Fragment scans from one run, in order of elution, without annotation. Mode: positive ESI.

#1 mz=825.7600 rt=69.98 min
mz,intensity
524.502,15
525.517,28
526.512,18
549.533,11
550.534,50
551.522,100
552.511,88
553.521,33
554.541,24
577.610,4
578.548,15
579.557,32
580.548,28
808.773,16

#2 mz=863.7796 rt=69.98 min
mz,intensity
95.086,99
109.101,63
261.221,100
287.236,76
313.275,60
533.469,58
551.481,76
563.493,68
564.503,87
565.509,83
566.518,56
589.515,48
604.523,59
680.628,54

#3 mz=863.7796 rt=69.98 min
mz,intensity
551.510,25
563.548,34
564.555,42
565.567,51
566.558,38
576.527,29
577.557,33
578.532,30
588.613,23
589.555,33
590.538,52
603.601,25
845.888,29
846.798,100

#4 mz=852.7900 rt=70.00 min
mz,intensity
135.116,7
184.073,100
262.253,6
361.803,6
418.871,6
550.486,10
551.492,16
552.498,10
553.497,7
563.446,6
579.520,16
580.526,13
581.540,9
780.723,6

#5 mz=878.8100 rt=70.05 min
mz,intensity
573.645,44
574.514,25
576.644,28
577.546,44
578.563,76
579.575,50
597.609,37
605.631,29
606.668,45
607.643,33
621.500,88
622.523,100
625.651,21
861.872,47

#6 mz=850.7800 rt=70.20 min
mz,intensity
549.564,11
550.553,31
551.533,41
552.550,29
553.529,30
575.566,19
576.569,77
577.545,100
578.548,29
579.586,35
604.571,5
605.566,8
833.797,21

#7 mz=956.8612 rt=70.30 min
mz,intensity
575.637,7
577.664,6
599.690,3
601.494,5
625.367,4
672.583,3
673.850,4
674.634,14
700.726,7
896.675,3
900.062,4
938.865,19
939.658,3
956.871,100

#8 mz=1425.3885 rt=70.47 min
mz,intensity
326.980,19
329.230,7
340.901,55
355.133,92
415.034,8
429.119,100
430.132,46
504.036,57
652.301,15
1016.979,24
1038.204,13
1288.408,14
1379.073,27
1392.164,23

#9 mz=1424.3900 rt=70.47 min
mz,intensity
325.005,8
341.100,13
355.061,29
415.000,5
429.109,100
503.159,32
1054.951,8
1169.367,5
1184.878,4
1389.178,5
1391.292,14
1406.311,7

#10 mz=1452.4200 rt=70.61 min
mz,intensity
443.445,73
849.735,17
947.630,100
1122.393,72
1174.096,24
1392.148,73

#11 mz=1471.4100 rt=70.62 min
mz,intensity
578.792,80
838.645,37
864.724,27
1215.785,93
1306.413,41
1374.080,61
1411.518,100
1453.464,31
1454.119,79

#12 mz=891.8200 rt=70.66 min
mz,intensity
590.562,52
591.552,84
592.566,79
593.578,32
594.564,30
602.549,18
603.574,41
604.564,43
605.571,41
606.558,31
617.562,19
618.536,18
874.863,100
891.831,29

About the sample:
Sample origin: Mus musculus
Instrument: LTQ Orbitrap Velos
This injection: time: 7 days; method: lipidomics LC-MS/MS positive mode, LTQ Orbitrap Velos; material: lung
Study: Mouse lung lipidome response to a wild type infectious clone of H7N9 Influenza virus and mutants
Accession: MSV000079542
